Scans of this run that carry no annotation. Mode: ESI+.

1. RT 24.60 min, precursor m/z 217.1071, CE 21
TALL [above 25% of base peak]: 217.106. MEDIUM [5-25%]: 70.974	85.931	155.070	173.081	182.228.

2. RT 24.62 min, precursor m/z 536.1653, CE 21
TALL [above 25% of base peak]: 203.086	536.165. MEDIUM [5-25%]: 281.051	299.061	354.136.

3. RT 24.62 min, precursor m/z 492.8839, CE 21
TALL [above 25% of base peak]: 102.128	158.964. MEDIUM [5-25%]: 94.042	113.913	198.951	308.004	316.360	371.823	373.196	382.326	397.119	409.736	480.501	492.884.

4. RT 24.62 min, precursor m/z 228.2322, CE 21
TALL [above 25% of base peak]: 228.232. MEDIUM [5-25%]: 65.103	65.706	136.782	184.485.

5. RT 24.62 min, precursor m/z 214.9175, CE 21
TALL [above 25% of base peak]: 154.159	203.085. MEDIUM [5-25%]: 102.115	103.071	171.179	188.053	214.918.

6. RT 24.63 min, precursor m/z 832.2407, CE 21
TALL [above 25% of base peak]: 203.085	355.070	832.241. MEDIUM [5-25%]: 113.955	120.119	137.038	176.224	238.299	239.095	281.052	285.790	299.062	359.028	415.036	418.997	802.630.

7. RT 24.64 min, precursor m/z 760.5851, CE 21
TALL [above 25% of base peak]: 149.045	184.073	203.085	299.062	301.059	355.071	357.069	359.028	360.030	417.036	505.107	760.583. MEDIUM [5-25%]: 167.056	221.085	234.982	239.096	281.051	300.063	415.036	416.036	431.498	444.494.

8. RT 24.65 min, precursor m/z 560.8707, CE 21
TALL [above 25% of base peak]: 203.085. MEDIUM [5-25%]: 151.150	222.199	364.876	380.266	438.306	463.748	490.662.

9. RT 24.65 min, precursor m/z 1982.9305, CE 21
TALL [above 25% of base peak]: 169.999	321.122	492.238	509.534	520.064	891.493	1682.929	1973.388.

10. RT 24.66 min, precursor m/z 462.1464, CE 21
TALL [above 25% of base peak]: 97.973	133.132	160.064	215.203	336.286	347.769.

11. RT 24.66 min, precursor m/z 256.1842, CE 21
TALL [above 25% of base peak]: 256.184. MEDIUM [5-25%]: 194.009. SHORT [below 5%]: 87.074	91.022	172.111	234.910.

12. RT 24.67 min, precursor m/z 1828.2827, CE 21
TALL [above 25% of base peak]: 151.376	190.985	197.957	210.710	884.262	995.625	1165.540	1438.137.

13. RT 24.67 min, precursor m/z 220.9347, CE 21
TALL [above 25% of base peak]: 90.977. MEDIUM [5-25%]: 151.140	198.205.

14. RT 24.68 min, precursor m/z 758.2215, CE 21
TALL [above 25% of base peak]: 299.061	758.221. MEDIUM [5-25%]: 149.045	221.084	225.043	239.095	281.051	341.017	355.069	359.029	415.037	429.088	503.106. SHORT [below 5%]: 99.894	109.852	156.065	184.074	362.713.

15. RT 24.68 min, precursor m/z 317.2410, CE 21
TALL [above 25% of base peak]: 57.769	71.498	78.156	90.730	101.360	102.128	153.360	168.305	181.612	195.683	247.601	260.411	314.111. MEDIUM [5-25%]: 63.321.

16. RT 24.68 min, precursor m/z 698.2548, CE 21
TALL [above 25% of base peak]: 221.085	239.095	295.103	369.122	698.253. MEDIUM [5-25%]: 88.085	214.075	225.043	255.757	292.928	299.062	437.308	589.569.

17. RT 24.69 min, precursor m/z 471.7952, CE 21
TALL [above 25% of base peak]: 60.083	99.099	151.163	189.062	208.844	363.790	471.796.

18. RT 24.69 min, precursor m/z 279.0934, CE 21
TALL [above 25% of base peak]: 149.023	167.034	203.085	279.093. MEDIUM [5-25%]: 74.923	80.948	147.090	223.256.

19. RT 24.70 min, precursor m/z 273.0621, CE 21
TALL [above 25% of base peak]: 203.086. MEDIUM [5-25%]: 109.918	118.858	257.159.

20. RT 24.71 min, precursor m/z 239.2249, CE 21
TALL [above 25% of base peak]: 52.073	81.099	102.128	103.953	191.017	227.844.

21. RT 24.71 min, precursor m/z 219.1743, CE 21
TALL [above 25% of base peak]: 219.174. MEDIUM [5-25%]: 126.067	169.200	211.848.

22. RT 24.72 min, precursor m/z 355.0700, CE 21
TALL [above 25% of base peak]: 203.085	355.070. MEDIUM [5-25%]: 94.101	160.162	285.010.

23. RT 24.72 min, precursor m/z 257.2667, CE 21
TALL [above 25% of base peak]: 203.085	257.267. MEDIUM [5-25%]: 57.893	106.975	220.251	233.985.

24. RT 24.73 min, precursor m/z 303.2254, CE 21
TALL [above 25% of base peak]: 102.128	202.078. MEDIUM [5-25%]: 108.884	122.110.

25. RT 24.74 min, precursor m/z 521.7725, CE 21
TALL [above 25% of base peak]: 202.078. MEDIUM [5-25%]: 57.978	117.075	150.191	196.873	250.249	274.266	330.845	348.876	463.475.

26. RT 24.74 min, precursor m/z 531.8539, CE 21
TALL [above 25% of base peak]: 202.078. MEDIUM [5-25%]: 96.923	105.006	116.941	126.906	128.850	203.083	373.750	506.066.

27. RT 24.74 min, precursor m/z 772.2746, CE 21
TALL [above 25% of base peak]: 172.085	202.078	203.084	261.307	772.273. MEDIUM [5-25%]: 111.929	141.015	184.798	239.095	248.777	378.153	493.194	704.471.

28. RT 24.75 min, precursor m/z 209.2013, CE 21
TALL [above 25% of base peak]: 209.201. MEDIUM [5-25%]: 202.077. SHORT [below 5%]: 61.898	70.088	71.057	203.084.

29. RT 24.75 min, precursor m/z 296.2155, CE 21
TALL [above 25% of base peak]: 207.186	296.216. MEDIUM [5-25%]: 90.977	125.107	201.865	202.078	203.082	239.897.

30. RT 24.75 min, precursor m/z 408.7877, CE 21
TALL [above 25% of base peak]: 202.077	318.791	408.787. MEDIUM [5-25%]: 123.016	155.054	174.979	194.199	203.082.

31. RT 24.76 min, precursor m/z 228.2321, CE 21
TALL [above 25% of base peak]: 202.078	228.232. MEDIUM [5-25%]: 216.949.

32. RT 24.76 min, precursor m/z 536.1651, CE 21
TALL [above 25% of base peak]: 202.077	299.061	536.164. MEDIUM [5-25%]: 100.991	111.991	121.155	203.082	253.110	415.040	522.541.

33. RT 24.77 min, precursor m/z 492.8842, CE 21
TALL [above 25% of base peak]: 102.128	158.964	202.078. MEDIUM [5-25%]: 60.025	123.922	203.085	268.332	402.473	444.326	479.545	492.886.

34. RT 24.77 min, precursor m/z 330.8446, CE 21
TALL [above 25% of base peak]: 202.078. MEDIUM [5-25%]: 54.035	319.155	330.845.

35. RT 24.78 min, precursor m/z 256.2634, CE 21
TALL [above 25% of base peak]: 256.263. MEDIUM [5-25%]: 194.009. SHORT [below 5%]: 136.877.

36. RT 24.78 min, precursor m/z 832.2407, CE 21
TALL [above 25% of base peak]: 355.070	832.240. MEDIUM [5-25%]: 175.189	210.226	221.084	239.095	267.000	281.051	299.062	336.194	359.029	404.756	713.804	771.177. SHORT [below 5%]: 235.900.

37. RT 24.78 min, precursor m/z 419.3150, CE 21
TALL [above 25% of base peak]: 95.055	102.124	121.883	388.211.

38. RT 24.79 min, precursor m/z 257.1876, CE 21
TALL [above 25% of base peak]: 203.086	257.188. MEDIUM [5-25%]: 69.007	162.856	233.749	247.105	252.303.

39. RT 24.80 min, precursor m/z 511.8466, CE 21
TALL [above 25% of base peak]: 62.081	123.110	129.836	244.829	503.393.

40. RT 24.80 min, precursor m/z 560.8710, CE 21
TALL [above 25% of base peak]: 85.109	102.013	117.017	141.851	158.964	177.934	204.911	254.881	288.923	410.702	425.093	437.121	468.411	501.167.

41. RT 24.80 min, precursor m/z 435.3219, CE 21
TALL [above 25% of base peak]: 144.174	187.772	191.241	329.005	379.764.

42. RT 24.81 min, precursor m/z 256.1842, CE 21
TALL [above 25% of base peak]: 256.184. MEDIUM [5-25%]: 194.009. SHORT [below 5%]: 51.926	66.977	93.900	106.048	158.825.

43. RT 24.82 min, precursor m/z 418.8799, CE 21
TALL [above 25% of base peak]: 60.627	67.965	69.644	104.180	110.743	123.672	124.913	125.682	407.798.

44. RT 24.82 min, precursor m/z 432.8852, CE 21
TALL [above 25% of base peak]: 203.086. MEDIUM [5-25%]: 60.051	107.057	210.950	431.180	432.886.

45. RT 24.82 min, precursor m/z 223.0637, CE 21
TALL [above 25% of base peak]: 149.023	223.063. MEDIUM [5-25%]: 120.973	160.807.

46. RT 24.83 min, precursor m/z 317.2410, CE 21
TALL [above 25% of base peak]: 102.128	203.086. MEDIUM [5-25%]: 51.924	299.162	311.380.

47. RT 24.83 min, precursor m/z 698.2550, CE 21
TALL [above 25% of base peak]: 202.066	225.043	239.095	281.051	295.105	369.124	698.256. MEDIUM [5-25%]: 74.932	83.947	121.927	169.996	268.053	349.735	427.964	428.464	461.958.

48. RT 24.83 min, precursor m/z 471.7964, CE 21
TALL [above 25% of base peak]: 59.063	60.062	79.980	224.215	269.269.

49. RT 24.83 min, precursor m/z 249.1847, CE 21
TALL [above 25% of base peak]: 249.184. MEDIUM [5-25%]: 50.653	58.182	60.280	62.293	71.580	93.678	151.794	156.034	245.232.

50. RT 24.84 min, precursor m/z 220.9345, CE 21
TALL [above 25% of base peak]: 90.977. MEDIUM [5-25%]: 71.039	102.853	102.955	128.010	184.203.

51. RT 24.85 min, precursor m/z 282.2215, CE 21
TALL [above 25% of base peak]: 203.085	282.222. MEDIUM [5-25%]: 62.981	71.008	90.977	170.131	178.788	179.132	195.871	215.214	221.889.

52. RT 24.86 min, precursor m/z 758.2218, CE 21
TALL [above 25% of base peak]: 299.062	758.221. MEDIUM [5-25%]: 149.045	239.095	281.051	341.018	355.070	359.028	415.036	429.089	503.108. SHORT [below 5%]: 91.057	116.056	167.056	221.085	225.043	285.009	352.659	430.477	445.311	719.424	744.630.

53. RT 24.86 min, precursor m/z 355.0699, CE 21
TALL [above 25% of base peak]: 203.085	355.070. MEDIUM [5-25%]: 73.047	91.939	158.914	238.212	285.010.

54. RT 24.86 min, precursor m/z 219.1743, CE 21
TALL [above 25% of base peak]: 203.086	219.174. MEDIUM [5-25%]: 55.893	77.895	190.146	192.835	202.066.

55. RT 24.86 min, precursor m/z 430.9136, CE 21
TALL [above 25% of base peak]: 53.383	53.775	55.852	64.691	75.173	129.081	144.410	149.370	158.964	175.661	231.475	294.878	349.568.

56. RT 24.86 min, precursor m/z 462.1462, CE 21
TALL [above 25% of base peak]: 203.085. MEDIUM [5-25%]: 74.064	99.893	168.001	306.870	353.755	390.397.

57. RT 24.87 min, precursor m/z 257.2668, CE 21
TALL [above 25% of base peak]: 257.267. MEDIUM [5-25%]: 63.058	133.104	160.876	169.852	176.787	190.071	203.125	227.962.

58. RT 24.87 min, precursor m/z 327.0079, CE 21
TALL [above 25% of base peak]: 72.948	83.072	188.026.

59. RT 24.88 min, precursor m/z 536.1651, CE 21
TALL [above 25% of base peak]: 59.234	60.844	73.135	93.283	103.388	107.308	107.738	177.093	186.279	217.359	328.920.

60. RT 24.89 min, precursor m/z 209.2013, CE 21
TALL [above 25% of base peak]: 209.201. SHORT [below 5%]: 91.047	93.871	149.023.

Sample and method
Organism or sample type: Homo sapiens; human cytomegalovirus
Mass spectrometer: Thermo Orbitrap Exploris 240
Preparation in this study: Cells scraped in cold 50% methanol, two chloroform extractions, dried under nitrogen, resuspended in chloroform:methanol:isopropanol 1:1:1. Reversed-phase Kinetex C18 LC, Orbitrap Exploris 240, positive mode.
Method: positive mode, reversed phase C18
Material: cultured primary fibroblast cells
Strain: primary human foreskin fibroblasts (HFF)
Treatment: HCMV infection with vehicle (water)
Time: 72 hours post infection
Data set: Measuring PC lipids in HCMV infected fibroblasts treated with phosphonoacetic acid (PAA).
